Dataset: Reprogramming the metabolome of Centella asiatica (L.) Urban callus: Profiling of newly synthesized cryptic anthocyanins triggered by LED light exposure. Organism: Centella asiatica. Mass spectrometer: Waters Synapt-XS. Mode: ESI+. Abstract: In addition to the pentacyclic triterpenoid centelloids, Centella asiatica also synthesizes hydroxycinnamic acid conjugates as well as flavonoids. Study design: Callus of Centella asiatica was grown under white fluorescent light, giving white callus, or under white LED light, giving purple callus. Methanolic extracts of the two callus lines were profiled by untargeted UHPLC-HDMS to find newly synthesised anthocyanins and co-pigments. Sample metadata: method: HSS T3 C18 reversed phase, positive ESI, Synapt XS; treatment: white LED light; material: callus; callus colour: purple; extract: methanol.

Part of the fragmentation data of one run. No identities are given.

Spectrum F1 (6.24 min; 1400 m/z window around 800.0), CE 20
249.079 <173>;
231.065 <186>;
145.060 <122>;
127.046 <211>;
119.116 <1000>;
105.027 <137>;
101.103 <113>

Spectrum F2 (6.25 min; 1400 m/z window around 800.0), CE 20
1461.422 <50>;
249.077 <164>;
231.067 <182>;
213.138 <74>;
145.059 <142>;
127.047 <217>;
119.117 <1000>;
105.026 <185>;
101.104 <105>

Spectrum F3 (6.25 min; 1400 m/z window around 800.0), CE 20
389.171 <59>;
249.078 <107>;
249.067 <83>;
231.089 <66>;
231.067 <239>;
231.058 <155>;
145.059 <127>;
127.045 <174>;
119.116 <1000>;
105.027 <142>;
101.104 <139>

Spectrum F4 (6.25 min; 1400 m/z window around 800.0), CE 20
389.167 <87>;
249.079 <227>;
231.071 <258>;
231.063 <224>;
213.134 <110>;
213.126 <83>;
145.062 <141>;
127.046 <337>;
119.118 <1000>;
101.105 <174>

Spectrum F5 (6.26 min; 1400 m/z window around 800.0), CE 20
249.077 <96>;
231.066 <189>;
145.060 <120>;
127.046 <186>;
119.116 <1000>;
105.029 <91>;
101.105 <151>

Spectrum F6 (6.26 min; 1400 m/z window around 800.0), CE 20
389.166 <94>;
249.089 <127>;
249.077 <107>;
249.067 <71>;
231.064 <192>;
145.061 <120>;
145.053 <101>;
127.050 <180>;
127.045 <150>;
119.117 <1000>;
101.106 <194>

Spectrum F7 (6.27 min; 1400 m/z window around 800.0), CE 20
249.086 <79>;
249.076 <159>;
231.066 <130>;
145.061 <122>;
127.046 <176>;
119.116 <1000>;
105.026 <135>;
101.102 <179>

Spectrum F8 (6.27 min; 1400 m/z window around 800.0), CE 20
389.167 <69>;
249.076 <115>;
231.067 <274>;
213.135 <96>;
145.059 <135>;
127.047 <231>;
119.116 <1000>

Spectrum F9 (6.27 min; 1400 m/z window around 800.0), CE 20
389.170 <72>;
249.082 <158>;
249.073 <116>;
231.073 <181>;
231.062 <236>;
213.137 <76>;
145.062 <172>;
127.046 <242>;
119.116 <1000>;
105.027 <172>;
101.103 <173>

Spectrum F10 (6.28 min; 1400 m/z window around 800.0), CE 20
249.078 <273>;
231.064 <368>;
145.067 <152>;
145.058 <271>;
127.049 <296>;
119.118 <1000>;
105.028 <223>;
101.106 <324>

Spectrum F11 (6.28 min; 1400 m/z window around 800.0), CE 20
249.083 <119>;
231.065 <252>;
127.049 <151>;
119.116 <1000>

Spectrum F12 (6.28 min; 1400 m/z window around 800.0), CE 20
249.075 <177>;
249.067 <90>;
231.073 <159>;
231.056 <254>;
127.047 <215>;
119.116 <1000>

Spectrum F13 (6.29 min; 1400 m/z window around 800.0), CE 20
249.080 <163>;
249.073 <204>;
231.068 <230>;
231.058 <153>;
127.051 <340>;
127.040 <208>;
119.116 <1000>

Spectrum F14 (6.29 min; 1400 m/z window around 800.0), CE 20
119.118 <1000>

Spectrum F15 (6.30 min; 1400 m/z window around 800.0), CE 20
231.071 <179>;
231.064 <283>;
127.053 <145>;
127.047 <285>;
127.040 <175>;
119.116 <1000>

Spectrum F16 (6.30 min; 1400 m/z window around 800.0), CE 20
127.049 <312>;
119.116 <1000>

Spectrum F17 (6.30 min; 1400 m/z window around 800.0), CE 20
119.116 <1000>

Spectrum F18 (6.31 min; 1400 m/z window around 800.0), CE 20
231.070 <531>;
119.117 <1000>

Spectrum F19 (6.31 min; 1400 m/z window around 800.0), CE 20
119.117 <1000>

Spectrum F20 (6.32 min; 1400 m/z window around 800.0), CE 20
119.117 <1000>

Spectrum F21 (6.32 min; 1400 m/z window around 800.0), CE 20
127.052 <613>;
119.117 <1000>

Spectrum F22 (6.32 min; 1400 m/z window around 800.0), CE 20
119.119 <855>;
119.114 <1000>

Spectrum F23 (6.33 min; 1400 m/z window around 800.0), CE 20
119.116 <1000>

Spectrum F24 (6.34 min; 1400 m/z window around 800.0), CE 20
119.114 <1000>

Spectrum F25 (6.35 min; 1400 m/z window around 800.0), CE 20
231.129 <1000>

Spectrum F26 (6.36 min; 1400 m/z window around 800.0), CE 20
231.129 <1000>

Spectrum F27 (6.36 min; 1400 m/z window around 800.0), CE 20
231.129 <1000>

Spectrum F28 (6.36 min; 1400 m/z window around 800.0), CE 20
231.133 <1000>

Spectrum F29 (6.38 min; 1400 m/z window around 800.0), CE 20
231.136 <1000>

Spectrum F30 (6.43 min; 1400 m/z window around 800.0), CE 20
163.085 <1000>

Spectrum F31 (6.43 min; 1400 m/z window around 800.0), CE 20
163.083 <1000>

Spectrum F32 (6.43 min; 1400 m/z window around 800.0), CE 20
163.085 <1000>

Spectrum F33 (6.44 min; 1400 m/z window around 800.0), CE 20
163.090 <1000>

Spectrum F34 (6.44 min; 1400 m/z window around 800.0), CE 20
163.089 <1000>

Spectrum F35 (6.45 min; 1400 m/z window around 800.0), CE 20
163.095 <823>;
163.088 <1000>

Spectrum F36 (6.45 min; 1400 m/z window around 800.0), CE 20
163.095 <441>;
163.084 <1000>

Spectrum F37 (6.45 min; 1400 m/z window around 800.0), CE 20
163.087 <1000>

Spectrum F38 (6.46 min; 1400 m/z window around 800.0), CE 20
163.085 <1000>

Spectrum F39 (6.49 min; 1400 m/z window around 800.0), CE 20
119.116 <1000>

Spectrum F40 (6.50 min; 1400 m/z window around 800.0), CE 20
119.117 <1000>
